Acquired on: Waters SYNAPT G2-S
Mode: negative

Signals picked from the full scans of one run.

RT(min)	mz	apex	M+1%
13.47	857.672	1.0e3	71
13.47	524.276	9.2e2	-
13.47	255.233	8.4e2	-
13.47	895.563	7.8e2	-
13.47	510.284	7.7e2	-
13.47	797.648	6.3e2	-
13.47	538.403	5.4e2	-
13.47	951.519	5.2e2	-
13.47	927.515	5.2e2	-
13.47	816.504	3.6e2	-
13.49	872.714	1.5e3	60
13.49	808.510	1.3e3	-
13.49	831.664	1.3e3	66
13.49	830.669	1.3e3	-
13.49	788.620	1.2e3	59
13.49	682.632	9.2e2	-
13.49	929.534	9.0e2	67
13.49	568.264	8.8e2	-
13.49	918.720	8.5e2	-
13.49	682.318	8.1e2	-
13.49	800.663	8.0e2	-
13.49	864.519	7.4e2	-
13.49	730.576	6.4e2	-
13.49	876.677	5.8e2	-
13.49	614.268	5.7e2	-
13.49	618.216	5.2e2	-
13.49	544.266	5.2e2	-
13.49	902.504	4.9e2	-
13.49	730.462	4.3e2	-
13.49	652.585	4.2e2	-
13.49	805.509	3.4e2	-
13.51	856.507	1.3e3	-
13.51	700.607	8.0e2	48
13.51	1021.520	7.7e2	-
13.51	522.370	7.4e2	34
13.51	1089.506	7.2e2	-
13.51	150.916	5.9e2	-
13.51	846.668	5.9e2	-
13.51	803.627	5.6e2	71
13.51	799.671	5.3e2	-
13.51	682.251	4.6e2	-
13.51	653.589	3.4e2	-
13.51	479.323	2.9e2	-
13.53	297.615	1.3e3	-
13.53	924.493	4.1e2	-
13.54	288.619	7.5e2	38
13.54	594.241	4.3e2	-
13.54	435.344	3.8e2	-
13.54	944.488	3.3e2	-
13.54	240.911	3.2e2	-
13.54	166.911	2.6e2	-
13.57	616.221	1.2e3	38
13.57	925.496	5.3e2	-
13.57	312.132	4.1e2	-
13.57	184.915	3.4e2	-
13.57	466.854	2.6e2	-
13.57	138.911	2.3e2	-
13.57	332.844	2.2e2	-
13.59	820.185	3.9e2	-
13.59	137.035	3.7e2	-
13.59	496.274	3.4e2	-
13.59	148.900	2.5e2	-
13.61	295.608	9.9e2	42
13.61	832.512	5.9e2	-
13.61	330.879	4.8e2	-
13.61	157.012	4.6e2	-
13.61	292.986	4.3e2	-
13.61	404.842	3.1e2	-
13.62	478.846	9.5e2	-
13.62	268.868	5.4e2	-
13.62	343.873	2.8e2	-
13.62	562.805	2.4e2	-
13.64	652.589	4.0e2	-
13.64	398.865	3.8e2	-
13.64	336.855	2.8e2	-
13.66	275.886	4.2e2	-
13.66	104.954	2.3e2	-
13.66	218.983	2.2e2	-
13.67	546.834	1.2e3	-
13.67	410.859	1.1e3	-
13.67	238.932	7.4e2	-
13.67	190.928	6.8e2	-
13.67	654.843	3.7e2	-
13.67	722.831	2.8e2	-
13.67	428.960	2.4e2	-
13.67	496.946	2.2e2	-
13.69	650.866	1.1e3	-
13.69	886.771	9.8e2	-
13.69	818.782	8.4e2	-
13.69	306.919	7.7e2	-
13.69	682.807	7.2e2	31
13.69	614.822	7.1e2	-
13.69	660.859	7.1e2	-
13.69	442.894	7.0e2	-
13.69	578.868	6.6e2	-
13.69	326.903	6.5e2	-
13.69	102.957	6.3e2	-
13.69	374.905	5.9e2	-
13.69	456.898	5.6e2	-
13.69	562.898	4.8e2	-
13.69	766.770	4.0e2	-
13.69	790.814	3.4e2	-
13.69	360.973	3.1e2	-
13.69	730.817	2.8e2	-
13.69	873.815	2.4e2	-
13.71	1006.791	1.0e3	-
13.71	786.841	8.7e2	-
13.71	954.758	8.6e2	-
13.71	959.814	8.3e2	-
13.71	426.923	8.0e2	-
13.71	728.847	7.8e2	-
13.71	932.799	7.8e2	-
13.71	1001.797	7.7e2	-
13.71	864.821	7.2e2	-
13.71	854.826	6.9e2	-
13.71	394.890	6.9e2	-
13.71	510.881	6.8e2	-
13.71	592.873	6.5e2	-
13.71	524.885	6.4e2	-
13.71	796.832	6.3e2	-
13.71	1000.804	6.3e2	-
13.71	766.851	5.9e2	-
13.71	891.828	5.7e2	-
13.71	990.802	5.7e2	-
13.71	1009.781	5.5e2	-
13.71	494.910	5.4e2	-
13.71	988.786	5.4e2	-
13.71	925.826	5.4e2	-
13.71	646.856	5.2e2	-
13.71	967.801	5.0e2	-
13.71	734.826	4.8e2	-
13.71	922.818	4.7e2	-
13.71	714.843	4.6e2	-
13.71	902.744	4.4e2	-
13.71	1152.745	3.9e2	-
13.71	881.791	3.8e2	51
13.71	676.835	3.6e2	-
13.71	889.812	3.4e2	-
13.71	698.871	3.2e2	-
13.71	744.827	2.9e2	-
13.71	859.815	2.8e2	-
13.71	170.944	2.6e2	-
13.73	910.813	1.4e3	-
13.73	972.797	1.0e3	-
13.73	718.854	8.5e2	-
13.73	960.776	8.4e2	-
13.73	842.823	8.4e2	-
13.73	918.798	7.9e2	-
13.73	938.800	7.2e2	-
13.73	948.781	7.1e2	53
13.73	1005.303	6.6e2	-
13.73	1073.293	6.5e2	-
13.73	952.782	6.5e2	-
13.73	980.785	6.3e2	-
13.73	1016.764	6.2e2	-
13.73	1090.740	6.0e2	-
13.73	1096.757	5.5e2	-
13.73	1122.754	5.4e2	-
13.73	970.731	5.3e2	-
13.73	932.808	5.2e2	-
13.73	1084.755	4.3e2	94
13.73	850.815	4.2e2	-
13.73	794.840	4.1e2	-
13.73	1058.785	4.0e2	-
13.73	462.880	3.9e2	-
13.73	880.786	3.9e2	-
13.73	207.898	3.4e2	-
13.73	834.755	3.2e2	-
13.73	912.802	3.1e2	-
13.73	662.827	2.4e2	-
13.73	380.920	2.1e2	-
13.75	824.807	1.2e3	-
13.75	332.921	1.2e3	-
13.75	756.817	9.7e2	-
13.75	688.831	8.1e2	-
13.75	620.844	8.0e2	-
13.75	264.934	7.3e2	-
13.75	552.858	7.2e2	-
13.75	290.948	6.9e2	-
13.75	946.789	5.8e2	-
13.75	530.866	5.3e2	-
13.75	598.848	5.3e2	-
13.75	812.809	4.4e2	-
13.75	951.771	3.2e2	-
13.75	802.809	3.1e2	-
13.75	1074.759	2.9e2	-
13.75	985.757	2.6e2	-
13.75	630.888	2.3e2	-
13.77	666.840	5.4e2	-
13.77	298.942	4.8e2	-
13.77	886.795	3.8e2	-
13.77	308.916	3.5e2	-
13.77	942.768	3.1e2	-
13.77	684.811	3.0e2	-
13.77	668.840	2.8e2	-
13.79	670.816	3.6e2	-
13.79	858.801	3.3e2	-
13.79	368.892	2.3e2	-
13.81	534.844	4.8e2	-
13.81	602.828	3.5e2	-
